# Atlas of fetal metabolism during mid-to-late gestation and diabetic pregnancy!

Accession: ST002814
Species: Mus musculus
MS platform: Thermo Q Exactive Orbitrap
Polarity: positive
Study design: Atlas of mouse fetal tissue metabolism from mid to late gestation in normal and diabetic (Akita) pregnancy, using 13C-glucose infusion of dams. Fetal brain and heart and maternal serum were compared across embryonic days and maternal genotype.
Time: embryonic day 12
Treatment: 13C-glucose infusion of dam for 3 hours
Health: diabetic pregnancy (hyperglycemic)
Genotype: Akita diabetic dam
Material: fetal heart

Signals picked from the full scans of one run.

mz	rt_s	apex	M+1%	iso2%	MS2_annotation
184.0395	475	5.4e5	-	-
184.1415	475	4.6e5	-	-
184.0865	475	4.5e5	-	-
184.0730	478	2.6e8	6	1	C5H15NO4P+
367.1386	478	2.6e7	10	2	C10H29N2O8P2+
395.1603	478	2.5e6	13	3
185.0705	478	8.1e5	-	-
76.0399	478	7.8e5	3	5
427.1053	478	4.7e5	18	-
136.0512	478	3.5e5	-	-
124.9995	478	2.7e5	-	-
353.1075	478	2.2e5	-	-
184.0905	481	5.6e5	-	-
184.0357	481	3.4e5	-	-
389.1206	481	2.8e5	-	-
184.0528	481	2.1e5	-	-
206.0550	485	1.1e6	6	-
137.0545	485	3.1e5	17	-
262.0501	488	1.2e6	4	1
162.0759	488	1.0e6	6	10
168.0435	488	3.6e5	-	-
158.0445	488	2.4e5	-	-
184.0093	488	2.1e5	-	-
134.0447	491	5.7e6	-	-
135.0480	491	2.2e6	-	-
176.1028	491	2.0e6	12	2
176.0552	491	1.9e6	12	-
136.0513	491	1.3e6	-	-
118.0612	491	5.0e5	5	-
137.0547	491	4.3e5	12	-
159.0761	491	2.9e5	-	-
399.1436	494	3.6e6	17	3	S-adenosyl-L-methionine, C15H22N6O5S [M+H]+
118.0864	494	9.1e5	-	-	C5H12NO2+
245.1126	494	4.2e5	19	14
489.1136	497	3.9e5	17	-	Citicoline, C14H26N4O11P2 [M+H]+
276.1184	501	3.1e5	18	-
310.1124	501	2.5e5	-	-
173.0208	501	2.3e5	7	-
231.0972	507	4.3e5	12	-
212.0432	510	4.7e6	4	1
423.0779	510	3.6e5	11	-
423.1299	510	3.5e5	13	-
234.0246	510	2.2e5	-	-
608.0876	513	9.4e5	27	15
625.1141	513	3.6e5	27	14
353.0613	520	2.9e5	-	-
142.0263	526	5.3e6	2	1
353.1134	526	5.1e5	9	4
315.1577	526	3.3e5	13	5
283.0449	529	1.1e6	5	2	C4H17N2O8P2+
424.0637	529	4.6e5	7	3
305.0267	529	3.4e5	5	-
276.1549	529	2.5e5	11	-
164.0081	533	4.8e5	3	-
250.0505	543	2.8e5	-	-	C7H17KNO4S+
234.0767	546	1.4e6	7	4
203.0524	546	5.4e5	8	-
447.0666	546	4.0e5	12	-
244.0787	546	2.1e5	-	-
291.1293	563	2.3e5	-	-
337.1710	566	3.8e5	32	20
309.1649	566	2.8e5	30	21
584.0877	566	2.8e5	42	-	Uridine diphosphate glucose, C15H24N2O17P2 [M+NH4]+
278.0630	584	4.6e5	26	18
283.0184	584	2.9e5	29	21
261.0365	584	2.6e5	24	17
175.1440	587	5.1e5	8	-
305.0973	597	3.4e5	13	-
613.1581	611	4.3e6	27	10
104.0709	611	9.8e5	-	-	C4H10NO2+
635.1403	611	7.8e5	27	9
307.0826	611	4.8e5	24	-
104.1073	615	3.8e6	-	-	C5H14NO [M]+
203.1501	621	1.2e6	9	-
104.1072	628	1.4e7	0	-	C5H14NO [M]+
105.1105	628	7.9e5	2	-
104.1073	644	5.3e6	-	-	C5H14NO [M]+
189.1596	662	8.0e5	9	-	C9H21N2O2+
133.0971	672	1.3e6	9	3	C5H13N2O2+
116.0708	672	3.4e5	7	3
100.1124	686	2.1e5	8	-	C6H14N+
369.2487	689	5.1e5	19	2
357.2488	697	1.3e6	17	2
189.1344	697	2.3e5	7	-	C7H17N4O2+
179.1283	700	5.3e5	16	-
161.1283	703	1.1e6	7	-	N-Methyllysine, C7H16N2O2 [M+H]+
147.1126	747	1.1e7	7	-
358.1998	747	1.2e6	14	4
169.0945	747	9.3e5	-	-
130.0862	747	5.8e5	8	-	C6H12NO2+
191.0764	751	3.4e5	6	-
251.1596	757	2.7e5	30	19
246.1808	761	6.5e5	12	-	C11H24N3O3+
175.1187	781	1.3e7	8	-	Arginine, C6H14N4O2 [M+H]+
197.1007	781	2.8e5	9	-	C6H14N4NaO2+
189.1344	817	1.2e6	7	-	Homoarginine, C7H16N4O2 [M+H]+
257.9323	838	3.9e5	-	-
337.8983	862	2.2e5	-	-
118.0864	873	6.6e5	-	-	C5H12NO2+
118.0864	992	6.3e5	-	-	C5H12NO2+
158.1649	1087	1.2e6	8	-	C8H20N3+
118.0864	1091	6.1e5	-	-	C5H12NO2+
128.9534	1104	5.4e6	1	1
168.9457	1104	2.6e6	1	1
234.9173	1104	9.7e5	2	1
296.9173	1104	5.7e5	4	2
274.9095	1104	4.8e5	3	2
318.8992	1104	4.0e5	3	2
106.9718	1104	3.5e5	-	-
274.9354	1104	3.1e5	3	-
380.8994	1104	2.5e5	5	3
340.8810	1104	2.1e5	4	-
184.9197	1122	4.0e5	-	-
144.9273	1125	1.6e6	1	8
94.9300	1132	7.7e5	-	-
78.9562	1136	4.8e5	-	-
200.8936	1136	3.7e5	-	-
160.9011	1139	2.3e6	1	15
216.8673	1139	2.9e5	-	-
176.8751	1142	1.8e6	1	23
94.9300	1142	1.3e6	-	-
138.9192	1142	3.1e5	-	-
96.9280	1142	2.1e5	-	-
250.0505	1146	1.4e6	7	8	C7H17KNO4S+
118.0864	1355	4.6e5	-	-
212.0947	1368	1.3e7	8	5	C7H18NO4S+
276.1953	1372	5.2e5	18	-	C17H26NO2+
279.1585	1372	3.4e5	15	-
228.1955	1375	9.2e5	13	-	C13H26NO2+
313.1427	1375	7.5e5	20	2
149.0232	1375	2.2e5	8	-
338.3409	1378	7.8e5	24	2
237.1957	1378	2.4e5	14	-
202.1799	1388	6.4e5	11	-	4-Hydroxy-1-(2-hydroxyethyl)-2,2,6,6-tetramethylpiperidine, C11H23NO2 [M+H]+
246.2423	1392	2.4e5	14	-	C14H32NO2+
